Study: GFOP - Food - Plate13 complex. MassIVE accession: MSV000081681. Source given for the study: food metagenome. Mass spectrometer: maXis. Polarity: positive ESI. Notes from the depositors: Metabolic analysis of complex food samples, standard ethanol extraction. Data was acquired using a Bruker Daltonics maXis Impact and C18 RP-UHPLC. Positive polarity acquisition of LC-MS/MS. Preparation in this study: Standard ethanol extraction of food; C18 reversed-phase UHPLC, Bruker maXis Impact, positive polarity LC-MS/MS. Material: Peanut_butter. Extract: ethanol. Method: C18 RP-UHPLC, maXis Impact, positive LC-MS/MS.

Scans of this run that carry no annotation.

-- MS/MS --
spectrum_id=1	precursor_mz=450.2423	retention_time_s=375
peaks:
151.0726  21
181.0824  100
182.0828  17
215.1022  6
275.2007  6
309.2370  7

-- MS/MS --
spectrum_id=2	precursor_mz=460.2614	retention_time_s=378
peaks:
107.0843  15
119.0834  100
120.0871  14
129.0521  5
133.0628  7
135.0779  55
136.0811  6
147.0625  5
281.1325  8
415.1910  4

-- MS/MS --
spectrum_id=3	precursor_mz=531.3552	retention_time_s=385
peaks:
184.0692  2
327.2245  2
347.2098  2
529.3426  24
531.3572  100

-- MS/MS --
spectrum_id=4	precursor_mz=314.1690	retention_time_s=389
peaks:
103.0526  22
112.0735  3
131.0465  100
132.0501  9
135.0419  6
138.0884  20
153.1118  3
161.0562  26
187.0720  3
314.1694  12

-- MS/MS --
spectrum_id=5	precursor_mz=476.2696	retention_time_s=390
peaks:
133.0986  9
135.1148  7
173.0194  7
261.2092  6
304.2608  23
305.2598  5
306.2746  32
335.2505  100
336.1584  10
336.2505  22

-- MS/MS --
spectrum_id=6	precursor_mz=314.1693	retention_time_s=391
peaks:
103.0528  17
131.0466  65
138.0889  14
141.0669  79
161.0570  18
169.0616  100
170.0649  14
197.0558  30
199.0713  26
227.0651  55

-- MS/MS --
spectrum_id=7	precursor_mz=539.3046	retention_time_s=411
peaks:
104.1059  3
337.2661  2
483.2396  12
484.2450  2
537.2942  100
539.3000  6

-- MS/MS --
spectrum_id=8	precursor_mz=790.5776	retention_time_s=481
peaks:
89.0585  23
133.0833  36
177.1092  21
184.0700  100
185.0729  9
221.1344  6
591.3506  16
605.5450  8
788.6084  7
790.5715  21

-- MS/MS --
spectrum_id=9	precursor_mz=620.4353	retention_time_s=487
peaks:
331.9487  10
393.9652  17
413.9751  12
415.9671  10
455.9800  13
475.9900  17
477.9831  37
539.9998  88
558.0103  29
620.4351  100

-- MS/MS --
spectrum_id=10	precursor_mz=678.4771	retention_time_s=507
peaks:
184.0717  7
203.0494  8
678.4765  100

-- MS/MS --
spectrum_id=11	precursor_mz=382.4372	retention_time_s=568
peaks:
382.4371  100

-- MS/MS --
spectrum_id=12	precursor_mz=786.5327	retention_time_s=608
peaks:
184.0720  100
185.0745  4
603.5377  3
605.5477  3
786.5325  21

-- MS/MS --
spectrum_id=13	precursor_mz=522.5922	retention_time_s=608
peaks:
184.0714  7
519.3531  4
522.5923  100

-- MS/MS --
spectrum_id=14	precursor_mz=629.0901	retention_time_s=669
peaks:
628.0810  9
628.4295  7
628.7547  59
629.0891  100
629.4232  67
629.5573  10

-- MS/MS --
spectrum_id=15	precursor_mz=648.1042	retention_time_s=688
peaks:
203.0507  5
447.2884  6
467.3063  4
632.4155  4
648.0981  100

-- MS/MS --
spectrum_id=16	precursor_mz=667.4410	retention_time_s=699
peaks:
409.2623  6
651.4312  5
665.2892  5
667.4438  100

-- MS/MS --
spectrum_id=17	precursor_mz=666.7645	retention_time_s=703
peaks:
423.2625  8
438.2729  10
447.2864  7
621.4197  8
651.4305  7
666.7692  100

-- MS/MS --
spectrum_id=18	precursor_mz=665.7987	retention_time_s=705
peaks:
389.2526  100
438.2831  86
475.2937  83

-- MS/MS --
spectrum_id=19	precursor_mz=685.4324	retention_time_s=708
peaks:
685.4321  100

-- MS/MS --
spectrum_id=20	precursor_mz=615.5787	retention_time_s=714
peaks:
613.5044  3
615.5779  100

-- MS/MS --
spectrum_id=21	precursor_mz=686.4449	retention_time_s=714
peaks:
359.2025  3
417.2401  4
475.2813  4
568.3493  4
591.3661  3
596.3937  3
671.1190  6
671.7709  4
683.4424  7
686.4459  100

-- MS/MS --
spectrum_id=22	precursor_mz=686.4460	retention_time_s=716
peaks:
394.2447  4
452.2850  5
481.8069  5
670.7697  7
671.1117  10
671.4384  4
683.4385  5
686.4427  100

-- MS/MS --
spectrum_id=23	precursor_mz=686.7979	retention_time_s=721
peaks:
559.5275  5
686.7938  100

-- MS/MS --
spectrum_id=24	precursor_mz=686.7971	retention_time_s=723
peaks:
409.7678  6
467.3150  8
525.8584  7
621.4125  6
686.7960  100
